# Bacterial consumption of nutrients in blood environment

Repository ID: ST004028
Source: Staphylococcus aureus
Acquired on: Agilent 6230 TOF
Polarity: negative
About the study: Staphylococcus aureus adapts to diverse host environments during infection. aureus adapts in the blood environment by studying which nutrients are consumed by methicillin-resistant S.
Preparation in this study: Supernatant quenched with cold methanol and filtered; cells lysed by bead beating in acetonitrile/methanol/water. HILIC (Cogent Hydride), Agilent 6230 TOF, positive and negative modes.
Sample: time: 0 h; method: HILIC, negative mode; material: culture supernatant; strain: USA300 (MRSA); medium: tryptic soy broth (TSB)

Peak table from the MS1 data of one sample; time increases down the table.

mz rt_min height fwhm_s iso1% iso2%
648.062 2.25 1.1e4 12 - -
467.153 2.27 3.3e4 13 - -
788.192 2.27 1.5e4 10 32 -
634.186 2.27 1.3e4 12 - -
98.972 2.27 1.2e4 76 - -
908.149 2.28 2.7e4 11 34 17
810.171 2.28 1.8e4 11 30 -
1006.126 2.28 1.3e4 10 33 -
414.879 2.28 1.1e4 34 - -
1126.085 2.28 8.6e3 11 - -
335.961 2.30 2.6e4 33 - -
143.977 2.30 8.8e3 28 - -
1115.949 2.32 1.4e4 37 27 -
144.973 2.32 9.2e3 21 - -
1021.629 2.32 7.7e3 10 - -
224.865 2.33 5.8e4 27 - -
621.157 2.33 3.6e4 14 34 -
689.126 2.33 1.4e4 9 - -
226.863 2.33 1.3e4 27 - -
496.073 2.33 1.2e4 15 - -
839.091 2.33 8.0e3 15 45 -
596.192 2.33 7.1e3 19 37 -
809.082 2.35 4.2e4 11 27 9
711.105 2.35 2.2e4 11 29 -
741.117 2.35 8.5e3 13 39 -
428.102 2.35 6.8e3 12 - -
907.058 2.37 1.5e4 11 - -
398.096 2.37 1.3e4 16 21 -
523.178 2.38 4.1e4 25 - -
608.194 2.38 1.7e4 12 32 -
624.192 2.38 1.7e4 22 36 -
1027.015 2.38 1.4e4 12 - -
537.101 2.38 1.0e4 14 - -
929.039 2.38 9.7e3 12 - -
1124.995 2.38 8.6e3 12 - -
395.191 2.40 1.5e4 11 21 -
1015.379 2.40 7.8e3 15 48 -
971.169 2.42 1.9e4 19 - -
439.117 2.42 9.1e3 8 - -
873.192 2.43 1.8e4 19 - -
1135.337 2.43 1.4e4 13 - -
766.791 2.45 9.0e3 15 - -
1037.374 2.45 8.9e3 13 53 -
965.170 2.47 9.0e3 12 - -
482.058 2.48 2.9e4 19 - -
747.236 2.48 2.6e4 15 39 16
668.815 2.48 2.5e4 13 15 -
826.770 2.48 2.2e4 25 - -
717.802 2.48 1.8e4 13 - -
867.194 2.48 1.0e4 14 42 -
1136.342 2.48 8.0e3 15 - -
1091.127 2.48 7.7e3 16 - -
874.198 2.48 7.2e3 20 35 -
972.172 2.48 6.9e3 19 45 -
632.811 2.48 6.4e3 8 - -
384.080 2.50 5.3e4 15 19 -
551.118 2.50 1.6e4 13 - -
777.782 2.50 1.2e4 14 - -
492.079 2.50 7.9e3 14 - -
686.328 2.50 6.8e3 11 - -
649.259 2.52 4.9e4 15 35 9
603.120 2.52 8.9e3 10 - -
723.079 2.52 7.6e3 10 - -
453.137 2.53 4.0e4 13 23 -
655.247 2.53 3.4e4 16 36 13
510.159 2.53 2.2e4 23 - -
583.198 2.53 2.1e4 18 - -
619.826 2.53 1.9e4 13 - -
543.135 2.53 1.7e4 18 - -
468.044 2.53 1.2e4 22 - -
672.178 2.53 1.0e4 15 - -
514.119 2.53 6.4e3 8 - -
652.222 2.55 2.7e4 14 53 -
655.966 2.55 1.6e4 15 - -
62.964 2.55 1.5e4 27 - -
394.101 2.55 1.4e4 13 - -
946.729 2.55 1.2e4 16 - -
719.257 2.55 1.0e4 13 - -
513.126 2.55 8.7e3 10 - -
570.838 2.55 8.4e3 11 - -
873.903 2.55 6.7e3 12 - -
837.762 2.55 6.6e3 11 - -
679.806 2.57 1.7e4 11 - -
375.009 2.58 5.3e4 11 - -
519.158 2.58 4.8e4 11 - -
750.775 2.58 3.4e4 16 - -
216.927 2.58 3.2e4 37 - -
434.863 2.58 3.1e4 32 - -
469.101 2.58 3.0e4 8 - -
848.753 2.58 2.5e4 15 - -
512.071 2.58 2.2e4 15 - -
551.281 2.58 1.0e4 13 - -
495.106 2.58 9.3e3 8 - -
581.829 2.58 9.2e3 11 - -
739.785 2.58 8.9e3 10 - -
788.772 2.58 8.4e3 11 - -
775.926 2.58 7.0e3 14 - -
323.029 2.60 3.1e4 15 16 -
336.886 2.60 2.3e4 33 - -
553.121 2.60 2.0e4 19 - -
